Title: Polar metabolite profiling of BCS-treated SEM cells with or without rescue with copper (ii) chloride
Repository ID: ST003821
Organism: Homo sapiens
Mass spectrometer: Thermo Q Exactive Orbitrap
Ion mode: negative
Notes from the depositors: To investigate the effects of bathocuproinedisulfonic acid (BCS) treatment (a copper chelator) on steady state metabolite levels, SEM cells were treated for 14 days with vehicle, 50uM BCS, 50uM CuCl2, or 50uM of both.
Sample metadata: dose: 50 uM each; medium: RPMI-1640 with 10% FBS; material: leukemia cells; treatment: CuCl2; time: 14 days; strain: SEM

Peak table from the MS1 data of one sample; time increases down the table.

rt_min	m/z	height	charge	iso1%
2.32	197.013	1.5e6	-	-
2.32	319.119	8.6e5	1	18
2.32	529.997	8.2e5	1	25
2.32	157.087	7.9e5	-	-
2.32	239.056	7.4e5	1	15
2.32	443.038	7.2e5	1	19
2.32	334.051	7.1e5	1	11
2.32	349.203	7.0e5	-	-
2.32	183.103	6.9e5	-	-
2.32	169.087	6.4e5	-	-
2.32	81.046	6.3e5	-	-
2.32	291.160	5.4e5	1	18
2.32	185.082	5.1e5	-	-
2.32	271.098	4.8e5	1	18
2.32	219.023	3.9e5	-	-
2.32	199.098	3.5e5	-	-
2.32	270.044	3.4e5	-	-
2.32	150.020	3.1e5	-	-
2.32	168.013	3.1e5	-	-
2.32	198.990	3.0e5	-	-
2.32	350.046	2.7e5	-	-
2.32	149.061	2.6e5	-	-
2.32	211.098	2.4e5	-	-
2.32	336.996	2.4e5	-	-
2.32	382.006	2.3e5	-	-
2.32	155.071	2.2e5	-	-
2.32	265.072	2.2e5	-	-
2.32	167.017	2.2e5	-	-
2.32	156.983	2.1e5	-	-
2.32	243.124	2.0e5	-	-
2.32	113.061	2.0e5	-	-
2.32	325.057	2.0e5	-	-
2.32	138.002	2.0e5	-	-
2.32	236.093	1.9e5	-	-
2.32	220.147	1.8e5	-	-
2.32	201.077	1.7e5	-	-
2.32	315.182	1.7e5	-	-
2.32	541.171	1.7e5	-	-
2.32	181.014	1.7e5	-	-
2.32	383.208	1.6e5	-	-
